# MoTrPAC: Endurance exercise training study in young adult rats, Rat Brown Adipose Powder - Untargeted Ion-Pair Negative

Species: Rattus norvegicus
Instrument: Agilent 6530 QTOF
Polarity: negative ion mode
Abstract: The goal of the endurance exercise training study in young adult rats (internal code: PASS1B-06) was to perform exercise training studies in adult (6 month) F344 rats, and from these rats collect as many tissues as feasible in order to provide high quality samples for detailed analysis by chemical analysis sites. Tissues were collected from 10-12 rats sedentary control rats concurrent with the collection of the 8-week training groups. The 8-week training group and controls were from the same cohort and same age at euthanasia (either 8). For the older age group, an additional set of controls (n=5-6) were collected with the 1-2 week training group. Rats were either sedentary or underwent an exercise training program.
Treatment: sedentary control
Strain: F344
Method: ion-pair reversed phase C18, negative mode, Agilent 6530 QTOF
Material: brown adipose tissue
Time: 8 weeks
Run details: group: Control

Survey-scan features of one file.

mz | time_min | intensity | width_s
846.019 | 9.73 | 1.7e4 | 5
402.996 | 9.74 | 7.8e4 | 6
357.090 | 9.78 | 5.0e4 | 6
742.069 | 9.79 | 2.1e5 | 6
620.021 | 9.79 | 2.2e4 | 6
862.019 | 9.79 | 1.5e4 | 5
840.037 | 9.81 | 9.7e4 | 5
938.005 | 9.81 | 3.6e4 | 4
96.961 | 9.81 | 2.5e4 | 7
959.986 | 9.81 | 1.8e4 | 4
455.058 | 9.81 | 1.6e4 | 5
762.086 | 9.84 | 9.4e4 | 5
882.036 | 9.84 | 3.0e4 | 4
784.068 | 9.86 | 4.4e4 | 5
664.119 | 9.88 | 1.1e6 | 6
686.100 | 9.88 | 4.3e4 | 4
1004.113 | 9.88 | 3.2e4 | 4
1091.146 | 9.89 | 1.1e5 | 5
338.989 | 9.89 | 5.5e4 | 6
523.990 | 9.89 | 3.2e4 | 5
1113.128 | 9.89 | 2.3e4 | 5
766.018 | 9.91 | 1.1e5 | 5
772.039 | 9.91 | 1.6e4 | 5
788.000 | 9.91 | 1.5e4 | 6
426.023 | 9.93 | 1.1e6 | 7
572.081 | 9.93 | 5.0e5 | 6
853.052 | 9.93 | 4.4e5 | 5
999.109 | 9.93 | 9.1e4 | 5
1193.047 | 9.93 | 2.4e4 | 5
875.034 | 9.94 | 7.1e4 | 7
511.000 | 9.94 | 5.0e4 | 8
448.004 | 9.94 | 4.0e4 | 7
1021.091 | 9.94 | 1.7e4 | 6
897.016 | 9.96 | 1.6e4 | 7
780.034 | 9.98 | 2.2e4 | 5
640.031 | 10.01 | 2.2e4 | 6
191.020 | 10.03 | 3.2e4 | 7
405.029 | 10.03 | 1.6e4 | 5
662.157 | 10.08 | 7.0e4 | 6
436.103 | 10.13 | 3.4e4 | 5
